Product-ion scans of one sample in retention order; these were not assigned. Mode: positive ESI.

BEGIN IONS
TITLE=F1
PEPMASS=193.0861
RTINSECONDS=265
151.076 100
165.093 99
193.088 98
135.046 10
166.091 9
105.071 8
153.015 7
113.964 6
152.026 6
150.937 5
177.120 5
151.030 4
174.950 4
END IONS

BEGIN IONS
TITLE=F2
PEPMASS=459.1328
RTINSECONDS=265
285.066 100
459.131 58
267.055 58
249.046 43
268.058 15
286.065 10
252.027 9
270.037 7
303.071 5
273.060 5
248.975 5
END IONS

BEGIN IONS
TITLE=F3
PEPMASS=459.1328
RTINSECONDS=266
285.064 100
459.134 71
267.054 71
249.045 42
286.068 10
303.079 8
252.027 7
250.046 6
268.058 5
END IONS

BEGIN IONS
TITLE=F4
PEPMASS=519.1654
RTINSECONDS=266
285.063 100
267.055 86
459.133 59
249.043 47
327.085 32
309.077 20
252.029 16
286.067 13
460.123 13
268.058 10
234.019 9
477.142 8
250.049 8
216.009 7
328.093 7
500.129 7
463.267 7
462.259 6
197.131 6
309.168 6
313.164 6
303.076 6
173.027 6
516.394 6
310.167 6
289.060 5
481.125 5
517.269 5
228.026 5
255.058 5
482.122 5
258.029 4
461.139 4
249.146 4
219.018 4
251.051 4
END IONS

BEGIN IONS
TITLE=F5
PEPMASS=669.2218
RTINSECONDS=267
459.134 100
285.065 82
267.054 62
249.043 59
460.137 26
477.145 12
286.068 11
268.058 6
250.047 5
461.140 5
252.032 5
303.076 4
478.146 4
END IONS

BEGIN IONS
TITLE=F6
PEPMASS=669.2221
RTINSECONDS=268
459.133 100
285.065 71
267.054 53
249.044 39
460.135 22
477.144 8
268.057 8
286.067 7
461.141 5
250.047 4
END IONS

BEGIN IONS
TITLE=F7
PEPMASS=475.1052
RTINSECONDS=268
475.103 100
151.076 61
165.092 45
193.084 22
424.054 16
285.058 11
166.095 10
179.947 9
473.108 9
253.012 9
136.968 7
167.004 7
264.976 6
269.009 6
157.086 6
212.998 6
270.021 6
457.102 6
125.977 6
177.091 6
225.009 6
245.163 6
120.058 6
150.069 6
152.076 6
237.079 6
249.033 6
263.203 6
265.125 6
249.147 6
418.414 6
97.063 5
241.194 5
265.998 5
250.994 5
251.998 5
END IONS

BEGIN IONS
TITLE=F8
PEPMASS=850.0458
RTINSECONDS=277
808.005 100
850.046 28
809.006 28
86.097 27
675.977 20
677.992 19
741.074 19
227.932 18
211.099 17
543.995 16
391.136 16
197.111 15
442.997 15
129.103 15
233.081 15
265.176 15
671.553 14
413.150 14
452.230 14
494.760 14
560.999 14
409.755 13
545.198 13
244.938 13
247.945 13
236.958 13
301.130 13
455.298 13
124.084 12
256.871 12
307.013 12
314.929 12
513.901 12
581.167 12
634.450 12
650.657 12
END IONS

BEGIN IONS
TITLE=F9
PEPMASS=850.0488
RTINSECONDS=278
808.005 100
809.001 14
82.944 13
303.829 11
337.013 10
674.256 10
716.108 9
227.931 9
671.845 9
840.529 9
522.954 9
146.067 8
598.200 8
248.909 8
181.085 8
745.077 8
842.378 8
210.920 8
486.175 8
202.969 7
246.140 7
673.024 7
675.786 7
297.128 7
392.173 7
129.097 7
228.143 7
489.086 7
695.956 7
200.869 7
317.011 7
466.979 7
574.402 7
582.378 7
601.754 7
617.279 7
END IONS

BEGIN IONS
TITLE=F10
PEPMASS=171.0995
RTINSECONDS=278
171.099 100
84.961 12
142.026 10
131.931 10
146.995 9
169.003 9
148.022 9
111.081 8
143.087 6
132.004 5
END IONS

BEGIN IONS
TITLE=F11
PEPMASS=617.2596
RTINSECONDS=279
331.951 100
540.010 96
480.217 79
450.203 67
269.936 65
120.084 60
227.926 58
393.967 54
477.985 47
309.955 46
475.992 46
245.934 46
212.915 44
286.130 40
289.940 40
244.924 39
184.079 38
243.941 37
617.253 34
301.118 34
580.306 33
615.338 33
205.960 32
311.959 32
464.195 32
455.982 31
332.928 30
222.116 30
225.932 29
247.932 29
351.958 28
152.070 28
413.982 28
518.333 27
86.096 26
285.951 25
END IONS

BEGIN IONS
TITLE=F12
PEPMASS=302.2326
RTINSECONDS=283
302.236 100
85.028 46
243.157 35
191.114 14
300.141 10
260.096 8
285.188 7
265.955 6
219.114 6
144.108 6
165.126 6
178.944 6
125.057 6
186.081 6
209.110 6
153.087 5
244.165 5
111.040 5
211.095 5
162.925 5
213.053 5
278.034 5
99.083 5
109.099 5
262.094 5
127.038 5
242.095 5
243.048 5
136.919 5
255.000 5
262.918 5
172.052 4
239.107 4
229.091 4
241.100 4
242.803 4
END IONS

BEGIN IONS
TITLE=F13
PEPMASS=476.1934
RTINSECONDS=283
300.161 100
476.195 51
215.070 50
169.066 34
197.062 24
141.073 23
191.106 21
303.196 19
177.103 12
267.176 11
304.199 11
285.185 11
304.129 10
469.733 10
142.938 10
205.123 10
187.077 9
397.113 8
405.156 8
217.097 8
349.651 8
216.079 7
325.041 7
311.960 7
432.092 7
164.921 7
170.064 7
195.075 7
227.118 7
286.014 7
309.117 7
315.106 7
106.026 7
190.907 7
377.292 7
394.945 7
END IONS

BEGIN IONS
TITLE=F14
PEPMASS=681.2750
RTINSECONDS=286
429.164 100
299.142 85
300.142 49
152.071 30
411.148 26
241.135 23
239.119 21
168.085 19
410.160 17
301.149 16
199.124 14
120.094 12
430.166 12
398.253 12
661.169 12
466.188 11
579.204 11
164.919 11
351.177 11
403.105 11
409.155 11
269.127 10
567.169 10
202.092 10
210.073 10
250.974 10
286.136 10
328.138 10
332.764 10
170.098 10
225.112 10
231.077 10
245.105 10
251.127 10
527.292 10
650.256 10
END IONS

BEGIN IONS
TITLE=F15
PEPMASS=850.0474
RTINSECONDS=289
808.005 100
808.990 35
348.968 20
488.023 20
161.028 18
584.629 18
431.944 17
165.102 17
642.152 17
239.056 16
675.993 16
343.157 16
344.083 16
227.932 15
241.086 15
681.897 15
327.274 14
307.978 14
445.210 14
461.717 14
608.069 14
683.278 14
145.080 14
281.229 14
319.928 14
303.186 13
313.174 13
368.939 13
500.510 13
543.787 13
204.038 13
417.263 13
147.111 13
217.127 13
283.134 13
419.145 13
END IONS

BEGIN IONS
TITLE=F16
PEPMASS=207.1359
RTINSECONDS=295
207.136 100
189.056 65
131.050 45
159.041 25
191.070 19
131.001 17
163.151 16
179.025 16
162.973 15
101.972 14
128.094 13
190.107 12
103.065 11
143.996 10
149.058 9
143.073 9
144.990 9
177.058 9
191.147 9
189.093 8
128.986 8
163.119 5
END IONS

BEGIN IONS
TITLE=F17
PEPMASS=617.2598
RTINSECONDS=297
540.006 100
558.012 63
299.136 50
254.924 44
301.123 42
225.103 41
269.937 41
245.936 40
255.117 39
615.248 38
311.942 37
480.220 35
393.961 34
477.997 33
413.977 33
300.140 32
285.123 30
232.925 30
267.940 29
204.975 29
319.130 28
476.006 27
583.253 27
289.939 26
290.921 25
291.938 24
212.912 23
243.119 23
286.137 23
584.253 22
288.934 22
287.951 21
331.958 21
274.933 21
557.327 21
104.112 20
END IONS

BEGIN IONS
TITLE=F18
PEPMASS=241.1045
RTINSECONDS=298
241.103 100
145.054 12
163.036 12
184.096 11
182.082 11
194.076 11
84.963 10
159.968 10
131.979 9
84.938 9
225.150 9
132.983 9
143.041 9
102.088 8
142.976 8
156.998 7
136.964 6
111.118 6
117.001 6
141.956 5
227.826 3
END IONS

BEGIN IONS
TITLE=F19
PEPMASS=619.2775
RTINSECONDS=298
619.278 100
540.003 79
558.018 62
480.219 49
393.970 48
290.932 42
299.139 41
477.990 40
227.923 35
297.122 35
331.954 33
351.961 31
163.946 29
246.923 29
492.194 28
584.268 28
291.937 25
285.119 24
455.979 23
289.941 22
292.920 22
269.936 20
373.973 20
240.841 20
245.936 19
213.098 18
329.955 18
475.997 18
274.926 18
210.920 18
228.908 18
244.929 17
225.934 15
286.127 15
240.125 15
283.103 14
END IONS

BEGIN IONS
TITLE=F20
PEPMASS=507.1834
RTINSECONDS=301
443.139 100
444.143 51
343.133 24
213.164 21
136.922 21
407.119 21
466.161 19
271.202 16
211.933 16
195.958 15
485.169 14
214.974 13
345.172 13
423.086 13
154.929 12
196.950 12
234.945 12
467.181 10
461.155 10
484.181 10
425.130 10
197.196 9
309.085 9
253.194 9
310.101 9
459.109 9
475.253 9
484.144 9
313.183 9
362.212 9
443.096 9
140.068 8
161.098 8
173.138 8
346.176 8
172.943 8
END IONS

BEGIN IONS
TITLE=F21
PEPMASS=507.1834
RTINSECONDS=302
443.140 100
113.964 52
425.124 47
444.144 34
484.168 33
253.196 23
136.922 23
343.136 22
195.956 21
407.116 21
213.971 20
485.162 18
229.944 16
445.144 14
426.135 13
154.933 13
211.930 12
502.187 12
327.158 12
441.103 12
271.207 11
507.188 11
464.105 11
225.100 11
283.716 11
174.942 10
329.202 10
461.148 10
231.984 9
301.149 9
326.125 9
325.139 9
363.180 9
238.944 8
240.216 8
187.107 8
END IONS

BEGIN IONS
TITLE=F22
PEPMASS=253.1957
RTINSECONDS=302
253.195 100
197.130 41
121.103 17
149.130 17
160.058 14
171.115 13
184.122 11
159.957 11
93.066 10
123.112 9
145.109 9
83.087 9
147.116 8
184.090 8
84.045 8
225.176 8
169.100 8
97.069 8
144.089 8
130.077 7
195.099 7
206.138 6
157.054 6
182.112 6
210.092 6
238.173 6
196.079 5
237.187 5
199.822 4
156.084 3
159.112 3
END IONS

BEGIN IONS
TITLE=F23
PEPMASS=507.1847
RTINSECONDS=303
443.143 100
154.932 27
444.141 22
459.113 19
484.172 19
461.154 18
136.922 17
407.117 17
309.154 16
343.131 16
113.965 14
172.944 14
195.962 14
502.179 13
466.169 11
271.205 11
132.974 9
425.137 9
426.135 9
445.150 9
507.188 9
328.176 9
503.169 8
252.964 8
211.933 7
464.116 7
213.971 7
325.117 7
172.795 7
364.189 6
124.086 6
441.105 6
233.009 6
227.148 6
482.164 6
297.180 5
END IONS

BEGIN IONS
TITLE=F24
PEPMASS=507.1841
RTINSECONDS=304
443.140 100
332.186 28
113.965 20
466.164 19
345.178 18
425.133 17
505.196 15
444.139 15
343.138 13
154.930 13
484.157 13
136.921 11
172.939 11
423.106 9
502.184 9
407.113 8
309.154 8
363.189 7
466.120 7
327.164 7
211.936 7
171.116 7
461.121 6
248.106 6
149.087 6
154.988 6
322.107 5
465.118 5
486.187 5
451.488 5
461.157 5
184.078 5
231.101 5
249.990 5
492.187 5
441.125 5
END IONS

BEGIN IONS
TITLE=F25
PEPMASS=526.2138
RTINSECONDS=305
443.140 100
466.156 25
484.169 20
154.933 19
190.955 17
136.921 17
444.141 16
327.158 14
503.208 14
345.173 13
407.121 13
309.152 9
425.128 9
408.119 8
172.946 7
465.084 7
194.006 7
195.908 7
426.147 6
132.006 6
187.150 6
123.083 6
231.978 6
271.209 6
485.104 6
198.987 6
483.072 6
485.194 6
132.087 6
355.232 6
214.039 6
465.126 6
230.992 5
483.173 5
258.183 5
175.146 5
END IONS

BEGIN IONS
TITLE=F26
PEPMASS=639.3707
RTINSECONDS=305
271.206 100
253.198 33
254.204 30
213.162 27
159.116 22
637.247 18
171.115 17
255.218 16
234.879 15
226.967 15
271.067 15
241.194 14
264.906 14
529.198 14
175.111 13
448.328 13
219.093 13
257.126 13
484.198 13
619.691 13
211.145 12
490.025 12
119.087 12
130.053 12
100.916 11
435.803 11
461.151 11
232.976 11
272.198 11
408.797 11
574.222 11
145.101 11
243.162 11
294.832 11
294.903 11
349.257 11
END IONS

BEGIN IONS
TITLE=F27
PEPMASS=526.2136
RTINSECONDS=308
443.137 100
154.929 34
136.923 21
172.943 20
425.116 20
502.172 18
195.957 16
214.967 16
425.140 16
190.948 15
327.164 14
484.177 14
507.185 13
344.143 13
444.130 13
494.175 13
466.157 13
99.081 12
345.178 12
274.116 12
277.035 12
156.062 11
180.069 11
448.764 11
201.126 11
232.976 11
104.111 11
274.023 11
149.094 11
273.129 10
358.137 10
271.207 10
270.050 10
414.156 10
215.001 9
279.026 9
END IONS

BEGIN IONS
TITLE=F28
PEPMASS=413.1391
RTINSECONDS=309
142.938 100
159.116 27
272.206 23
405.216 17
388.017 17
111.116 15
198.139 14
147.121 14
303.127 13
187.113 13
83.085 12
143.082 12
252.910 12
313.212 12
395.309 12
317.250 12
254.199 12
135.076 11
129.074 11
201.152 11
321.172 11
353.161 11
291.035 10
137.095 10
271.200 10
282.078 10
249.108 10
331.215 10
352.163 10
192.182 9
224.157 9
332.223 9
142.913 9
147.081 8
350.975 8
405.076 8
END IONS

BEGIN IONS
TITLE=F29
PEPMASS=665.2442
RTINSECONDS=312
315.133 100
333.113 74
315.100 51
316.133 38
233.092 32
334.114 28
316.102 25
205.096 25
529.205 15
241.105 12
444.140 12
162.057 11
271.205 10
588.224 10
187.086 9
188.107 9
255.111 9
632.261 8
189.102 8
206.101 8
162.080 7
402.111 7
528.229 7
269.092 7
473.124 7
582.344 7
269.127 7
544.927 7
234.091 7
472.931 6
283.112 6
511.196 6
587.218 6
443.151 6
647.221 6
104.070 6
END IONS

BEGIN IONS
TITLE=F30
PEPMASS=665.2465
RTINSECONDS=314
315.135 100
333.113 61
315.098 59
188.065 35
298.143 33
581.038 29
229.097 28
316.130 28
287.142 27
316.091 25
631.240 25
335.110 25
367.303 23
462.163 23
647.229 22
234.094 22
443.150 22
397.300 20
318.130 18
630.200 18
86.102 17
136.077 17
219.974 17
223.094 17
333.154 17
405.189 16
255.129 16
320.946 16
331.140 16
413.146 16
648.244 16
164.071 15
309.040 15
228.814 15
547.646 15
597.212 15
END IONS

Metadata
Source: Homo sapiens
Instrument: maXis 4G
Preparation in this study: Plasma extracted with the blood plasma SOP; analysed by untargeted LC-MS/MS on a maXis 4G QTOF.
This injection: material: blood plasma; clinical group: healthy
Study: Nobel twin study blood plasma
